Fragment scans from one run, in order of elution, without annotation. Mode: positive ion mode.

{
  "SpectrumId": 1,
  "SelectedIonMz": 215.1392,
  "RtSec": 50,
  "m_z": [116.069, 118.094, 188.001, 192.000, 198.085, 199.105, 215.136],
  "height": [32, 16, 13, 9, 12, 5, 100]
}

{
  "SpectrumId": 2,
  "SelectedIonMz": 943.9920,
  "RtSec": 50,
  "m_z": [164.915, 293.201, 311.124, 315.984, 331.007, 331.965, 383.108, 413.904, 420.090, 429.053, 431.099, 465.092, 487.208, 501.161, 512.945, 594.109, 680.128, 710.174, 718.960, 719.227, 734.947, 747.117, 818.137, 845.967, 943.990],
  "height": [8, 9, 10, 6, 11, 7, 8, 5, 8, 9, 4, 6, 7, 7, 5, 6, 8, 5, 4, 6, 9, 5, 8, 3, 100]
}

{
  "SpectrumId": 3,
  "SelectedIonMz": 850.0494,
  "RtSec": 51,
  "m_z": [206.019, 228.912, 236.960, 246.028, 247.939, 253.070, 299.927, 324.924, 339.949, 344.932, 359.158, 359.944, 360.931, 368.988, 370.991, 391.937, 437.945, 441.971, 481.987, 523.969, 543.964, 655.977, 675.980, 808.000, 809.005, 809.994, 810.053, 850.056],
  "height": [6, 7, 13, 8, 10, 7, 16, 5, 11, 5, 6, 10, 7, 9, 10, 7, 7, 7, 7, 7, 9, 7, 18, 100, 33, 7, 12, 45]
}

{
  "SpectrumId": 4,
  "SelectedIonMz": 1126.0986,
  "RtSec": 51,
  "m_z": [188.070, 189.075, 203.143, 205.098, 206.100, 922.009, 923.023],
  "height": [51, 6, 12, 100, 10, 30, 4]
}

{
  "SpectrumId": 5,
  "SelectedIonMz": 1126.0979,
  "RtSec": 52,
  "m_z": [188.072, 189.076, 203.140, 205.098, 206.101, 207.103, 790.012, 922.020, 923.013],
  "height": [48, 4, 5, 100, 13, 4, 3, 34, 7]
}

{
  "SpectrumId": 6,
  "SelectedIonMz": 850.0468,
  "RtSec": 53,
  "m_z": [227.928, 229.157, 233.087, 276.983, 301.064, 317.946, 319.936, 327.978, 359.955, 409.956, 431.943, 451.964, 460.981, 469.983, 501.253, 543.947, 545.970, 566.964, 567.979, 583.978, 620.151, 655.999, 675.997, 694.022, 695.981, 807.996, 808.997, 850.047],
  "height": [4, 8, 4, 5, 5, 6, 6, 5, 5, 4, 10, 8, 7, 4, 4, 6, 5, 5, 5, 7, 5, 6, 13, 10, 5, 100, 18, 78]
}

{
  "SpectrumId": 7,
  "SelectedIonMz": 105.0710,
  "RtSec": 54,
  "m_z": [88.040, 95.050, 103.077, 105.069],
  "height": [23, 10, 12, 100]
}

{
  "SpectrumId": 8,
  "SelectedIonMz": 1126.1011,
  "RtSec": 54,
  "m_z": [159.093, 188.071, 189.074, 205.098, 206.102, 207.104, 922.011, 923.011],
  "height": [2, 52, 6, 100, 13, 4, 28, 10]
}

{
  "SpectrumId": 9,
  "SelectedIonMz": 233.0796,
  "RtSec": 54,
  "m_z": [86.096, 94.064, 99.042, 160.990, 187.141, 190.050, 199.091, 201.143, 212.955, 215.056, 215.201, 233.079],
  "height": [19, 11, 12, 8, 10, 9, 10, 11, 14, 11, 9, 100]
}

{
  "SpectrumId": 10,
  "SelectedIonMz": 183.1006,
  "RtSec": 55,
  "m_z": [83.022, 86.096, 95.087, 97.971, 98.968, 109.065, 112.044, 113.103, 113.963, 120.085, 123.047, 131.976, 141.959, 146.997, 159.971, 160.972, 161.978, 163.945, 165.052, 165.090, 166.058, 166.092, 167.142, 177.981, 178.095, 183.100],
  "height": [3, 2, 1, 11, 1, 4, 3, 4, 7, 3, 3, 3, 10, 3, 15, 3, 2, 2, 2, 4, 3, 4, 4, 6, 1, 100]
}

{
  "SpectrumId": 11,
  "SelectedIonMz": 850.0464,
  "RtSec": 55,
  "m_z": [155.983, 161.031, 227.917, 243.965, 250.920, 251.996, 265.038, 291.936, 315.940, 319.935, 322.140, 339.939, 351.138, 384.116, 431.945, 441.999, 451.955, 543.967, 628.975, 655.986, 657.972, 675.974, 676.986, 807.999, 809.007, 809.999, 810.045, 850.047],
  "height": [4, 3, 3, 4, 4, 5, 3, 4, 3, 3, 5, 5, 4, 5, 4, 4, 3, 11, 3, 5, 3, 11, 7, 100, 12, 7, 4, 24]
}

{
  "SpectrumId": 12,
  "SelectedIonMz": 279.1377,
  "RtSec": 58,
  "m_z": [95.050, 107.050, 136.079, 139.145, 147.047, 151.143, 165.068, 166.079, 176.118, 215.139, 217.150, 218.028, 221.090, 223.177, 236.128, 245.225, 248.066, 257.073, 263.093, 263.161],
  "height": [40, 76, 100, 51, 32, 32, 44, 20, 61, 45, 82, 17, 39, 54, 45, 36, 48, 33, 37, 68]
}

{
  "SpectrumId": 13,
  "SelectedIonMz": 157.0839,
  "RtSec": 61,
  "m_z": [106.991, 125.002, 143.007, 157.084],
  "height": [18, 16, 4, 100]
}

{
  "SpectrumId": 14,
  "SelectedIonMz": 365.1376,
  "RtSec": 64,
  "m_z": [86.098, 135.116, 166.085, 183.103, 188.073, 204.057, 205.095, 215.115, 233.073, 259.085, 262.998, 292.155, 301.144, 307.242, 319.153, 320.185, 324.059, 342.170, 344.228, 348.203, 365.138],
  "height": [4, 10, 18, 11, 26, 7, 29, 4, 8, 3, 5, 10, 7, 5, 9, 7, 10, 7, 5, 8, 100]
}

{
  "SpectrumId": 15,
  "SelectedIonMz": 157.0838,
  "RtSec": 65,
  "m_z": [112.074, 116.979, 125.002, 157.086],
  "height": [21, 18, 17, 100]
}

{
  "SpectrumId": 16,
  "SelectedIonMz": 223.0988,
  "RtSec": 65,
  "m_z": [96.090, 101.930, 120.082, 131.977, 141.100, 153.018, 166.094, 178.106, 205.087, 223.095],
  "height": [22, 3, 21, 14, 22, 20, 25, 19, 3, 100]
}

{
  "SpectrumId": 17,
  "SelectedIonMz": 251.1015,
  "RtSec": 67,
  "m_z": [126.924, 133.970, 165.992, 170.037, 207.114, 234.076, 235.109, 245.118, 248.093, 249.111, 251.103],
  "height": [9, 10, 6, 6, 16, 6, 10, 4, 6, 11, 100]
}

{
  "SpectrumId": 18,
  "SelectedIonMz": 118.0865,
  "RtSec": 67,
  "m_z": [117.058, 117.077, 118.060, 118.087, 118.122],
  "height": [11, 32, 24, 100, 10]
}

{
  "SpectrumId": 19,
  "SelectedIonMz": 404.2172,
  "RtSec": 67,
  "m_z": [176.105, 183.115, 188.069, 205.100, 206.100, 211.109, 229.115, 230.119, 231.207, 233.079, 243.086, 257.073, 258.140, 267.163, 275.174, 307.000, 308.114, 330.168, 343.197, 345.117, 357.092, 361.209, 368.188, 369.180, 386.201, 387.201, 387.224, 404.212],
  "height": [93, 17, 42, 57, 23, 30, 58, 17, 27, 24, 31, 22, 28, 16, 27, 20, 21, 18, 30, 18, 27, 17, 17, 20, 47, 23, 23, 100]
}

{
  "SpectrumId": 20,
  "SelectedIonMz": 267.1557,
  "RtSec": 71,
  "m_z": [153.093, 166.093, 183.104, 189.074, 189.124, 207.813, 209.124, 233.047, 246.029, 249.131, 251.230],
  "height": [89, 63, 85, 78, 60, 23, 91, 57, 86, 100, 52]
}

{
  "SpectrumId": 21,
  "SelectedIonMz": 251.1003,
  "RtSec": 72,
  "m_z": [84.045, 115.049, 153.120, 235.112, 247.019, 251.097],
  "height": [16, 12, 14, 13, 10, 100]
}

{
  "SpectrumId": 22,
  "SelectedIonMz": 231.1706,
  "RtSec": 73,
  "m_z": [108.084, 117.085, 119.087, 167.111, 168.063, 183.120, 184.114, 197.114, 203.124, 206.977, 207.124, 213.153, 229.116, 231.168],
  "height": [9, 12, 7, 11, 14, 9, 15, 7, 3, 7, 10, 4, 8, 100]
}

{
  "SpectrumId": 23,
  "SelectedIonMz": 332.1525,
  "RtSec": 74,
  "m_z": [86.098, 106.043, 134.105, 137.060, 143.009, 149.061, 154.006, 171.062, 176.095, 188.070, 189.057, 198.068, 216.082, 229.103, 260.046, 268.074, 290.206, 291.029, 307.169, 307.206, 309.163, 309.250, 312.358, 315.179, 330.208],
  "height": [16, 13, 15, 14, 10, 100, 12, 11, 7, 11, 11, 3, 15, 12, 12, 7, 13, 10, 8, 12, 6, 3, 8, 30, 5]
}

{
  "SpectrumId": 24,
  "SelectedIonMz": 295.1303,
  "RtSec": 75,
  "m_z": [102.113, 106.056, 130.051, 136.072, 137.136, 153.129, 163.045, 166.086, 174.055, 183.103, 199.067, 216.074, 219.212, 226.083, 227.159, 231.110, 235.133, 252.106, 252.980, 255.229, 261.221, 277.114, 278.097, 279.165, 280.149, 293.139, 293.238, 295.134],
  "height": [26, 17, 30, 27, 30, 20, 30, 64, 19, 30, 18, 13, 29, 25, 23, 21, 30, 22, 19, 43, 28, 32, 18, 24, 23, 40, 15, 100]
}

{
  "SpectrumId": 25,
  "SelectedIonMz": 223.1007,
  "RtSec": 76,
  "m_z": [90.066, 120.084, 159.963, 166.091, 177.087, 177.109, 178.964, 204.065, 217.077, 223.101],
  "height": [10, 59, 28, 37, 29, 20, 41, 15, 16, 100]
}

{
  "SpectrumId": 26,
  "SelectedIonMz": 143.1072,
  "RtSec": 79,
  "m_z": [84.954, 91.055, 102.969, 107.088, 113.958, 125.096, 126.099, 143.109],
  "height": [8, 13, 10, 13, 12, 39, 9, 100]
}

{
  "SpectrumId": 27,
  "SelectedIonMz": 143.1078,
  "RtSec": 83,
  "m_z": [86.069, 125.095, 127.051, 131.975, 143.108],
  "height": [7, 42, 12, 5, 100]
}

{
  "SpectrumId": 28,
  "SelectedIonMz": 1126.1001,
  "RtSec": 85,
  "m_z": [188.071, 189.075, 205.098, 206.102, 922.008, 923.008],
  "height": [55, 6, 100, 14, 30, 5]
}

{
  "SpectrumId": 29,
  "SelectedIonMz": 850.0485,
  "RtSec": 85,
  "m_z": [216.957, 227.084, 227.929, 230.922, 245.937, 259.970, 299.923, 319.930, 339.081, 351.941, 359.943, 369.129, 403.146, 411.914, 431.950, 433.938, 491.949, 496.113, 503.962, 521.969, 543.965, 563.967, 655.986, 675.981, 807.999, 809.005, 810.022, 850.049],
  "height": [5, 6, 3, 4, 4, 4, 3, 5, 4, 5, 4, 4, 3, 3, 8, 4, 4, 3, 4, 4, 4, 12, 5, 25, 100, 18, 3, 49]
}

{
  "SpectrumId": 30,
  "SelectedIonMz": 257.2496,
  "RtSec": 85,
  "m_z": [83.048, 86.097, 97.062, 113.095, 121.100, 126.951, 143.097, 162.006, 171.115, 185.156, 188.986, 198.113, 199.105, 238.228, 241.123, 257.246],
  "height": [17, 21, 8, 24, 12, 18, 20, 13, 15, 23, 15, 23, 11, 11, 14, 100]
}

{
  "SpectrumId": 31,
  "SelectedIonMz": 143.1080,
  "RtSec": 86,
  "m_z": [115.052, 125.097, 131.970, 133.985, 143.108],
  "height": [4, 36, 16, 9, 100]
}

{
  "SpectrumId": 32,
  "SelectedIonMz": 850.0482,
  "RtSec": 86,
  "m_z": [176.114, 205.097, 225.930, 226.120, 258.969, 294.143, 304.935, 319.926, 331.043, 350.148, 359.939, 429.082, 431.969, 451.960, 461.987, 462.003, 485.079, 543.972, 548.228, 563.969, 675.987, 676.983, 693.988, 787.985, 807.997, 808.963, 809.011, 850.042],
  "height": [6, 6, 4, 4, 5, 6, 4, 4, 5, 5, 5, 4, 3, 5, 4, 5, 4, 8, 3, 6, 6, 5, 3, 5, 100, 7, 18, 47]
}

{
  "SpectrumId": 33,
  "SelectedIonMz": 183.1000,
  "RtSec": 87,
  "m_z": [86.094, 95.088, 97.967, 99.045, 113.962, 131.981, 137.106, 141.961, 159.970, 160.973, 165.052, 165.090, 166.095, 170.057, 177.979, 180.094, 183.099],
  "height": [1, 2, 1, 2, 2, 3, 1, 4, 11, 2, 1, 2, 1, 1, 3, 2, 100]
}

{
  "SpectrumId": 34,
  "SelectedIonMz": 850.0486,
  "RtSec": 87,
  "m_z": [175.989, 176.989, 183.102, 232.966, 236.958, 245.940, 247.939, 269.947, 291.941, 299.923, 317.937, 319.926, 328.972, 359.948, 403.939, 432.946, 440.407, 451.960, 479.098, 563.977, 584.941, 675.976, 676.978, 677.986, 694.031, 808.001, 809.014, 850.043],
  "height": [4, 3, 3, 3, 7, 5, 4, 4, 4, 4, 7, 3, 4, 4, 3, 5, 3, 9, 3, 4, 3, 10, 4, 3, 4, 100, 15, 32]
}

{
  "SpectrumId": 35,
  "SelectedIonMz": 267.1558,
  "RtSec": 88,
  "m_z": [153.129, 169.090, 179.173, 183.093, 221.125, 229.120, 231.143, 237.222, 245.024, 249.087, 251.112, 265.152, 267.158],
  "height": [15, 13, 17, 24, 20, 16, 32, 12, 19, 18, 17, 9, 100]
}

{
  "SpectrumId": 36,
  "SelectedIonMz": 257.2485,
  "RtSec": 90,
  "m_z": [97.068, 97.100, 103.076, 113.097, 139.110, 143.105, 163.067, 187.080, 187.173, 195.175, 220.213, 239.169, 241.106, 241.214, 257.252],
  "height": [23, 12, 40, 6, 28, 26, 29, 24, 14, 22, 12, 17, 16, 10, 100]
}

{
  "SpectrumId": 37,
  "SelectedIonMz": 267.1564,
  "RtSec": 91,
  "m_z": [120.080, 137.134, 147.966, 166.083, 168.110, 227.025, 227.203, 238.870, 244.030, 249.031, 249.088, 249.144, 250.105, 267.158],
  "height": [17, 17, 13, 12, 18, 15, 12, 3, 19, 10, 23, 10, 11, 100]
}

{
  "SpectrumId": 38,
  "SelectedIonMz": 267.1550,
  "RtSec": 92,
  "m_z": [129.087, 133.093, 140.001, 141.091, 165.126, 166.086, 183.102, 203.102, 209.124, 219.216, 225.103, 226.014, 231.131, 231.174, 243.067, 247.095, 249.054, 249.084, 250.141, 251.112, 251.204, 251.232, 267.157],
  "height": [10, 11, 11, 11, 10, 13, 17, 15, 11, 9, 9, 5, 11, 10, 7, 11, 10, 22, 12, 13, 8, 12, 100]
}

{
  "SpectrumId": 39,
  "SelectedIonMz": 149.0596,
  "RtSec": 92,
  "m_z": [97.990, 132.018, 149.058],
  "height": [20, 5, 100]
}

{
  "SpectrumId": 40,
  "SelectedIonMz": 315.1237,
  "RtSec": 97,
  "m_z": [86.095, 105.030, 129.097, 149.060, 150.060, 159.078, 167.016, 169.132, 171.162, 213.116, 235.131, 243.166, 249.054, 252.243, 271.214, 272.265, 274.155, 279.094, 280.099, 311.193, 313.161, 313.240],
  "height": [18, 16, 14, 100, 14, 12, 16, 24, 14, 12, 12, 14, 19, 12, 13, 16, 10, 13, 5, 17, 24, 8]
}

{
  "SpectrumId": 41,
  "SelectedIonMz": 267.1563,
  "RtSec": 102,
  "m_z": [116.064, 130.008, 143.110, 158.095, 185.083, 193.150, 197.010, 207.176, 213.187, 222.159, 226.211, 227.202, 229.152, 231.134, 235.210, 243.066, 245.032, 249.109, 249.129, 265.106, 267.158],
  "height": [11, 3, 8, 11, 8, 9, 7, 12, 12, 12, 12, 8, 8, 8, 6, 18, 12, 2, 3, 3, 100]
}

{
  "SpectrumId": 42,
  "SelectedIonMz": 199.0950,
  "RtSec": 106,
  "m_z": [88.041, 93.070, 95.051, 95.087, 97.062, 111.119, 155.073, 158.013, 176.005, 181.093],
  "height": [72, 56, 100, 93, 73, 78, 59, 90, 59, 85]
}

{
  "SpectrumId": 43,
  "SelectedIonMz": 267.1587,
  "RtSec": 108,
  "m_z": [95.085, 96.048, 120.076, 139.119, 143.088, 167.084, 169.091, 177.165, 183.099, 192.132, 210.766, 233.075, 248.119, 249.160, 249.993, 250.150, 251.239, 263.046, 265.069, 265.152, 265.238, 267.157],
  "height": [12, 11, 14, 10, 14, 15, 8, 9, 14, 9, 3, 9, 6, 18, 8, 13, 13, 10, 13, 8, 5, 100]
}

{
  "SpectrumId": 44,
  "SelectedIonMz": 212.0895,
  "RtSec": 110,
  "m_z": [152.056, 168.955, 169.088, 195.103, 195.118, 212.088],
  "height": [4, 11, 10, 7, 9, 100]
}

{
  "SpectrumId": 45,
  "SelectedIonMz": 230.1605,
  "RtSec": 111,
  "m_z": [99.048, 116.070, 121.103, 130.065, 146.029, 146.125, 149.136, 159.072, 166.123, 189.052, 190.100, 194.159, 194.967, 195.108, 195.138, 206.987, 209.085, 212.137, 214.122],
  "height": [100, 72, 83, 63, 71, 61, 82, 45, 42, 20, 86, 17, 69, 53, 52, 77, 55, 54, 42]
}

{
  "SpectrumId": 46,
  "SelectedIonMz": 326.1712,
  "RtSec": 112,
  "m_z": [110.068, 138.110, 175.132, 191.120, 200.097, 203.004, 208.160, 209.156, 211.147, 213.123, 223.125, 267.269, 281.172, 285.284, 286.270, 292.194, 302.886, 306.139, 309.197, 321.076, 324.132, 324.191, 326.168],
  "height": [7, 12, 6, 15, 8, 7, 9, 7, 10, 7, 8, 17, 10, 8, 5, 2, 8, 7, 6, 4, 7, 6, 100]
}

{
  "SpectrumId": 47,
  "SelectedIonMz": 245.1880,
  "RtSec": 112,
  "m_z": [86.094, 96.056, 115.076, 116.071, 129.104, 132.035, 143.107, 154.093, 159.025, 169.129, 180.953, 184.110, 199.177, 200.149, 209.057, 245.187],
  "height": [23, 10, 18, 17, 13, 18, 16, 12, 13, 23, 14, 12, 12, 15, 10, 100]
}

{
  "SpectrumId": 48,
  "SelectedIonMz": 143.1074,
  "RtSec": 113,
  "m_z": [107.087, 143.108],
  "height": [4, 100]
}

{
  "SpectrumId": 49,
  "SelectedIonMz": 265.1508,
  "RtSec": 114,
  "m_z": [137.098, 147.119, 147.986, 151.148, 156.078, 166.096, 175.151, 183.112, 189.123, 190.109, 207.137, 211.205, 218.063, 223.132, 228.094, 236.117, 239.127, 242.003, 247.067, 247.131, 257.062, 265.153],
  "height": [17, 17, 6, 11, 11, 12, 13, 12, 9, 15, 16, 12, 11, 16, 10, 8, 10, 10, 10, 10, 6, 100]
}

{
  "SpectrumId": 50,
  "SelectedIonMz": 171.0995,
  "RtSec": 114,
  "m_z": [93.067, 95.085, 111.079, 148.014, 171.098],
  "height": [8, 7, 4, 8, 100]
}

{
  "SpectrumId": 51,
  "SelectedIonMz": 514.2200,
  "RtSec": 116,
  "m_z": [84.046, 102.057, 130.055, 148.061, 150.066, 183.114, 189.093, 195.079, 210.081, 212.121, 235.093, 236.095, 239.115, 243.068, 267.117, 283.158, 309.167, 311.157, 363.156, 365.135, 383.198, 456.185, 485.704, 494.287, 505.211, 505.247, 508.252, 514.216],
  "height": [17, 24, 15, 51, 15, 75, 13, 18, 18, 20, 100, 30, 29, 14, 32, 19, 14, 16, 15, 24, 20, 25, 16, 14, 18, 16, 22, 17]
}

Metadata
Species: Homo sapiens
Acquired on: maXis
Preparation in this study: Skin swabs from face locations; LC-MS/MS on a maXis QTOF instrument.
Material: facial skin swab
Time: day 1, 0 hours after first use
Treatment: Colgate facial cleanser
Project: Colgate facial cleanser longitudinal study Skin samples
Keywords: Facial cleanser, skin, temporal
